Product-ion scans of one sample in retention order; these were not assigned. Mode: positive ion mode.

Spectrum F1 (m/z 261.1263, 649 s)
peak_list = [(175.0595, 100), (261.1301, 38), (176.0625, 23), (147.0637, 20), (248.1266, 18), (259.1135, 15), (233.1123, 14), (216.0666, 13), (247.1192, 13), (249.1386, 13), (105.0312, 12), (188.0639, 12), (245.1238, 12), (146.0589, 12), (218.9296, 11), (201.0657, 11), (104.0418, 10), (96.0769, 10)]

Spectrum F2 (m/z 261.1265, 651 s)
peak_list = [(175.0605, 100), (248.1250, 30), (189.0763, 23), (233.1170, 16), (147.0652, 15), (64.9440, 14), (247.9471, 14), (146.0565, 14), (176.0645, 14), (161.0632, 14), (246.1190, 13), (230.0869, 13), (249.1606, 13), (177.0755, 12), (172.0666, 11), (101.1088, 11), (176.8850, 10), (144.0757, 10)]

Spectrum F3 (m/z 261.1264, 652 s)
peak_list = [(175.0608, 100), (261.1257, 45), (188.0664, 34), (100.8949, 16), (189.0169, 15), (159.0576, 14), (147.0627, 13), (246.1121, 13), (174.0579, 13), (146.9308, 12), (184.0754, 12), (212.9669, 12), (190.0788, 12), (206.9378, 12), (119.0710, 12), (176.0658, 12), (187.1701, 11), (235.0982, 11)]

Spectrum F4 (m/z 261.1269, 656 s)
peak_list = [(175.0598, 100), (188.0646, 40), (230.0930, 34), (248.1236, 31), (261.1282, 31), (189.0809, 25), (147.0635, 22), (106.0641, 21), (177.0676, 21), (212.0072, 20), (147.1141, 19), (205.1021, 19), (187.0477, 18), (153.9418, 18), (174.9460, 18), (176.0635, 18), (234.1081, 17), (119.0558, 16)]

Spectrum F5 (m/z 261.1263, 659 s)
peak_list = [(175.0587, 100), (176.0657, 25), (159.0619, 25), (261.1288, 17), (147.0609, 16), (189.0686, 15), (133.0493, 12), (162.0502, 11), (163.0550, 9), (122.8841, 9), (190.0848, 9), (202.0795, 9), (146.0571, 9), (177.0607, 9), (213.0598, 8), (226.1485, 8), (246.1082, 8), (172.0666, 8)]

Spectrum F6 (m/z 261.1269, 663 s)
peak_list = [(175.0591, 100), (261.1252, 41), (176.0591, 28), (188.0634, 27), (245.1093, 24), (248.1281, 21), (147.0669, 21), (159.0683, 19), (101.0888, 16), (127.8570, 16), (137.9936, 16), (172.0692, 14), (148.0711, 14), (234.1111, 13), (246.1054, 13), (174.1340, 13), (210.1001, 13), (133.0501, 12)]

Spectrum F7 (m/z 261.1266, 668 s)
peak_list = [(175.0583, 100), (248.1290, 34), (188.0640, 32), (176.0675, 31), (246.1090, 18), (120.0410, 14), (165.8950, 13), (186.0452, 13), (233.1018, 13), (186.0858, 13), (168.0489, 13), (135.0352, 12), (159.0651, 12), (144.0423, 12), (104.0464, 12), (158.0457, 12), (189.0688, 12), (202.0795, 12)]

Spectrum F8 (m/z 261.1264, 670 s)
peak_list = [(175.0596, 100), (261.1272, 39), (188.0658, 32), (245.1180, 24), (247.1334, 24), (176.0619, 21), (69.9416, 14), (217.0061, 14), (149.0991, 13), (147.0623, 13), (234.0989, 13), (159.0551, 13), (162.0507, 13), (193.8300, 13), (177.0702, 12), (232.1038, 12), (114.0166, 12), (249.1041, 12)]

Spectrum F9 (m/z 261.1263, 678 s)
peak_list = [(175.0594, 100), (261.1262, 31), (245.1123, 20), (120.0868, 15), (146.0521, 13), (188.0583, 13), (197.7626, 12), (162.0567, 12), (159.0676, 11), (176.1292, 11), (182.2180, 11), (178.1518, 11), (187.1157, 11), (191.0102, 11), (56.0319, 10), (134.0569, 10), (133.0547, 10), (147.0697, 10)]

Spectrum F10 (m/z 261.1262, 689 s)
peak_list = [(175.0592, 100), (188.0648, 40), (232.1129, 27), (248.1182, 22), (243.2000, 19), (247.1196, 17), (172.0759, 16), (176.0653, 16), (198.0900, 15), (91.0538, 14), (132.8712, 14), (173.0360, 14), (158.0582, 14), (147.0635, 14), (186.0494, 14), (200.0995, 14), (202.0937, 14), (120.9887, 13)]

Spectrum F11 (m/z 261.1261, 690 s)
peak_list = [(175.0602, 100), (176.0602, 31), (261.1295, 30), (147.0635, 27), (245.1113, 24), (188.0642, 19), (72.9577, 17), (220.0995, 17), (162.0897, 16), (191.8661, 15), (256.7751, 15), (230.0900, 15), (248.1289, 15), (249.1481, 15), (125.8967, 14), (174.0631, 14), (222.1255, 14), (182.0731, 13)]

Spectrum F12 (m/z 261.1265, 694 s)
peak_list = [(175.0582, 100), (261.1290, 52), (176.0628, 35), (147.0651, 29), (188.0687, 27), (248.1252, 20), (128.0483, 17), (89.8809, 17), (159.0657, 17), (220.7699, 17), (259.1157, 17), (184.0727, 16), (153.9467, 16), (133.0501, 15), (145.0515, 15), (208.8392, 15), (146.0425, 15), (246.1154, 15)]

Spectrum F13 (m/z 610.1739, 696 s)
peak_list = [(355.0637, 100), (356.0656, 37), (239.0915, 30), (221.0794, 25), (357.0638, 20), (266.9935, 16), (416.0346, 15), (149.0418, 15), (281.0492, 14), (400.9796, 14), (415.0228, 12), (299.0596, 12), (225.0362, 11), (147.0625, 10), (418.9980, 10), (301.0545, 9), (223.0710, 9), (226.9474, 8)]

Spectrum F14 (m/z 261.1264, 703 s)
peak_list = [(175.0589, 100), (176.0598, 52), (246.1128, 49), (261.1273, 41), (189.0759, 35), (147.0620, 31), (200.1023, 31), (247.1192, 29), (60.9939, 20), (145.0778, 20), (188.0653, 20), (234.1050, 20), (167.2068, 19), (55.9277, 19), (175.1197, 19), (206.0803, 19), (121.9664, 19), (245.1207, 17)]

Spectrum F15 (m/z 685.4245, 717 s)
peak_list = [(685.4239, 100), (226.9469, 6), (683.4220, 6), (434.8792, 5), (506.2424, 4), (574.1048, 4), (594.1407, 3), (523.4733, 3), (549.4815, 3), (343.1251, 3), (366.9023, 3), (621.8691, 3), (652.4127, 3), (673.2953, 3), (264.9185, 3), (327.2238, 3), (158.9540, 3), (467.3933, 3)]

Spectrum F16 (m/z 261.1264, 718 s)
peak_list = [(175.0588, 100), (147.0650, 22), (245.1166, 19), (162.0528, 18), (245.8998, 17), (236.9133, 16), (232.1038, 16), (188.1074, 15), (146.0642, 14), (172.0771, 14), (257.1833, 14), (194.0959, 14), (212.1173, 14), (249.1230, 14), (193.0858, 14), (131.0661, 13), (129.1400, 13), (189.0730, 13)]

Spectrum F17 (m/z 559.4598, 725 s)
peak_list = [(303.2245, 100), (304.2251, 34), (217.0745, 17), (279.2259, 13), (305.2269, 9), (313.9759, 9), (200.9359, 9), (515.2913, 9), (309.8904, 8), (330.8838, 8), (103.9100, 8), (119.0884, 8), (123.0760, 8), (289.1532, 8), (313.2503, 8), (424.1919, 8), (190.9415, 7), (227.9438, 7)]

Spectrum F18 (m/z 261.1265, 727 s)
peak_list = [(175.0598, 100), (261.1269, 99), (147.0636, 31), (148.0674, 18), (60.9550, 17), (214.1218, 17), (162.0491, 16), (259.1231, 16), (189.0142, 15), (189.9834, 15), (177.0676, 14), (118.0618, 14), (146.0557, 14), (245.1238, 14), (188.0624, 14), (173.8743, 14), (215.1553, 13), (169.8197, 13)]

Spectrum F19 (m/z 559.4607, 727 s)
peak_list = [(303.2219, 100), (304.2289, 23), (217.0764, 20), (226.9479, 17), (158.9648, 13), (308.9107, 13), (141.9540, 12), (169.1956, 12), (179.0369, 12), (376.8767, 12), (286.1777, 11), (198.9588, 11), (205.0764, 11), (543.3036, 11), (290.8976, 11), (305.2320, 11), (353.0732, 10), (179.7936, 10)]

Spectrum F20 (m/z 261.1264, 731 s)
peak_list = [(175.0594, 100), (261.1267, 22), (245.1243, 21), (248.1279, 18), (166.0591, 17), (147.0665, 15), (188.0692, 14), (92.9425, 14), (210.9370, 14), (214.0568, 13), (190.0767, 12), (162.0504, 11), (247.1264, 11), (159.0601, 11), (189.0793, 11), (113.8680, 11), (158.0529, 11), (184.1591, 11)]

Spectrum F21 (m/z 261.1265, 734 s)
peak_list = [(175.0579, 100), (261.1277, 64), (248.1275, 41), (130.0671, 25), (176.0643, 24), (249.1230, 21), (48.0608, 20), (158.0607, 20), (191.1174, 20), (146.0594, 19), (159.0607, 19), (188.0597, 19), (234.1142, 19), (147.0597, 18), (246.1276, 18), (109.9502, 17), (169.2008, 17), (189.0689, 17)]

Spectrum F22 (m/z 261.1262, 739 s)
peak_list = [(175.0609, 100), (261.1286, 57), (248.1258, 32), (176.0668, 27), (146.0559, 20), (147.0648, 17), (133.0518, 15), (146.9791, 15), (150.8944, 15), (118.0661, 14), (233.9103, 14), (125.9904, 14), (197.1086, 13), (188.1483, 13), (230.1081, 13), (98.8554, 13), (163.0585, 12), (188.0692, 12)]

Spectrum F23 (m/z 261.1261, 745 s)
peak_list = [(175.0592, 100), (261.1239, 51), (245.1184, 23), (146.0558, 20), (176.0553, 20), (147.0646, 17), (207.2068, 14), (195.0948, 14), (201.1137, 14), (134.0546, 14), (218.0916, 13), (120.0672, 13), (159.0626, 13), (160.0651, 12), (69.0776, 12), (90.9969, 12), (148.1364, 12), (188.0641, 12)]

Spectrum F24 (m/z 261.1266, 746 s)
peak_list = [(175.0589, 100), (176.0630, 36), (261.1303, 28), (188.0662, 19), (148.0711, 17), (100.9369, 17), (146.0498, 16), (245.1092, 15), (246.1146, 15), (204.8344, 15), (147.0599, 14), (177.0650, 13), (243.9729, 13), (159.0751, 12), (230.1051, 12), (129.0722, 11), (162.0517, 10), (247.0896, 10)]

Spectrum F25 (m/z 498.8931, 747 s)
peak_list = [(158.9602, 100), (226.9459, 62), (496.3191, 13), (496.8282, 10), (390.8478, 7), (497.2914, 7), (87.1228, 6), (149.0092, 6), (297.1664, 6), (489.4626, 6), (159.9634, 6), (365.0099, 6), (249.9368, 6), (58.9682, 6), (90.9741, 5), (288.1833, 5), (228.9479, 5), (99.0573, 5)]

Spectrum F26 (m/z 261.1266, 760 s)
peak_list = [(175.0573, 100), (245.1145, 67), (247.1272, 67), (261.1285, 61), (128.1383, 42), (188.0310, 41), (187.1211, 39), (246.1276, 39), (248.1293, 38), (259.1263, 38), (176.0638, 37), (148.0683, 36), (234.1121, 35), (136.0750, 34), (220.0982, 34), (236.0202, 33), (120.9777, 32), (147.1745, 32)]

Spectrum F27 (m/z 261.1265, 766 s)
peak_list = [(175.0589, 100), (261.1235, 40), (240.0402, 31), (248.1257, 27), (147.0643, 25), (146.0558, 23), (188.0678, 22), (203.8307, 16), (203.9870, 16), (176.0595, 15), (48.9084, 14), (152.1873, 14), (189.0695, 14), (89.9922, 13), (246.1055, 13), (247.1147, 13), (132.8804, 12), (158.0508, 12)]

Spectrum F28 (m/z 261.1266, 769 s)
peak_list = [(175.0602, 100), (261.1274, 16), (136.1098, 12), (165.1555, 12), (248.1507, 12), (155.1188, 11), (189.0741, 11), (174.0500, 11), (248.1272, 11), (162.0517, 10), (196.1380, 10), (259.1199, 10), (188.0627, 10), (259.1808, 10), (143.0652, 10), (147.0625, 10), (203.0789, 10), (247.0052, 9)]

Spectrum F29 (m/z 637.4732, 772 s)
peak_list = [(226.9479, 100), (313.1766, 88), (397.2685, 59), (637.4749, 49), (158.9608, 28), (398.2717, 24), (362.9204, 20), (227.9531, 15), (228.9487, 13), (399.2623, 10), (294.9345, 10), (347.2800, 8), (314.1798, 8), (263.2051, 8), (292.9639, 8), (315.1731, 7), (261.1506, 6), (355.2152, 6)]

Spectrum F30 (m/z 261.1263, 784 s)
peak_list = [(175.0595, 100), (261.1286, 45), (189.0716, 34), (235.0708, 32), (99.1345, 31), (95.0987, 31), (137.1071, 30), (177.0703, 28), (95.0580, 27), (167.1553, 26), (176.0633, 26), (205.1021, 26), (219.1268, 26), (173.8585, 26), (204.0949, 25), (190.0822, 25), (247.1244, 24), (218.9914, 24)]

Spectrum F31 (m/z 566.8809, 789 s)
peak_list = [(226.9458, 100), (158.9605, 35), (227.9487, 23), (395.2802, 9), (444.8197, 8), (416.8135, 8), (495.3240, 7), (468.8609, 7), (564.3245, 7), (242.9178, 7), (116.8933, 7), (365.1011, 7), (273.0475, 6), (472.7581, 6), (90.9722, 6), (146.8875, 6), (129.0405, 6), (251.1741, 6)]

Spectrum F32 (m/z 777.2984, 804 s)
peak_list = [(421.0343, 100), (422.0339, 50), (423.0299, 48), (463.0747, 45), (439.0474, 38), (464.0801, 28), (406.0030, 28), (515.0701, 23), (404.9918, 20), (516.0682, 18), (465.0800, 16), (466.0746, 12), (369.0448, 11), (146.8802, 10), (345.0108, 10), (369.0502, 9), (499.0602, 9), (654.1616, 9)]

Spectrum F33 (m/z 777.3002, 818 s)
peak_list = [(421.0339, 100), (422.0344, 49), (463.0772, 42), (423.0288, 40), (464.0792, 34), (465.0737, 27), (405.0035, 24), (345.0018, 16), (339.2142, 15), (406.9839, 14), (516.0728, 12), (405.9993, 12), (516.1044, 12), (457.0608, 11), (515.0738, 11), (439.0624, 11), (437.4689, 11), (443.8154, 10)]

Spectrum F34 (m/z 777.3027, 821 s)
peak_list = [(421.0343, 100), (463.0790, 42), (423.0348, 37), (422.0327, 34), (465.0732, 21), (405.0009, 20), (515.0720, 18), (439.0442, 16), (464.0856, 15), (411.0844, 13), (516.0749, 13), (328.9712, 11), (369.0429, 9), (344.9975, 9), (153.0636, 8), (440.0423, 8), (406.9985, 8), (346.0051, 7)]

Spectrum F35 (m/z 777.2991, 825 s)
peak_list = [(421.0327, 100), (423.0283, 44), (463.0806, 35), (422.0318, 30), (404.9981, 20), (345.0043, 19), (339.2122, 19), (439.0447, 17), (515.0749, 16), (464.0797, 14), (516.0817, 14), (465.0794, 13), (424.0368, 11), (396.7923, 11), (535.4046, 10), (483.4525, 10), (517.0831, 9), (599.3835, 9)]

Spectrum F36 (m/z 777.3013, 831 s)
peak_list = [(421.0337, 100), (463.0808, 61), (422.0341, 52), (423.0270, 29), (439.0452, 21), (404.9961, 21), (345.0028, 18), (369.0383, 16), (611.5457, 15), (576.7673, 12), (283.0202, 12), (450.8027, 12), (459.9837, 11), (457.0768, 11), (764.6193, 11), (388.0592, 10), (399.2804, 10), (432.8136, 10)]

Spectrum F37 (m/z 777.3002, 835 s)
peak_list = [(421.0342, 100), (463.0820, 52), (422.0304, 40), (465.0835, 29), (423.0335, 25), (515.0727, 23), (464.0799, 16), (407.0017, 16), (424.0279, 16), (507.1155, 15), (441.0412, 14), (405.0064, 14), (674.6971, 14), (440.0458, 13), (412.0840, 13), (597.8458, 13), (620.2185, 12), (516.0760, 11)]

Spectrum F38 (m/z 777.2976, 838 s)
peak_list = [(421.0347, 100), (463.0785, 70), (423.0327, 34), (422.0353, 30), (464.0768, 23), (439.0363, 19), (405.9996, 18), (424.0324, 15), (515.0751, 14), (405.0017, 13), (369.0428, 12), (440.0412, 10), (644.3850, 10), (534.7605, 10), (365.0517, 9), (677.3893, 9), (229.0623, 9), (449.1193, 9)]

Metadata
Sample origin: Pseudomonas aeruginosa
Mass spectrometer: maXis
Sample: method: maXis; strain: clinical isolate; extract: crude extract
Dataset: Pseudomonas aeruginosa clinic isolates crude extraction Dataset
Repository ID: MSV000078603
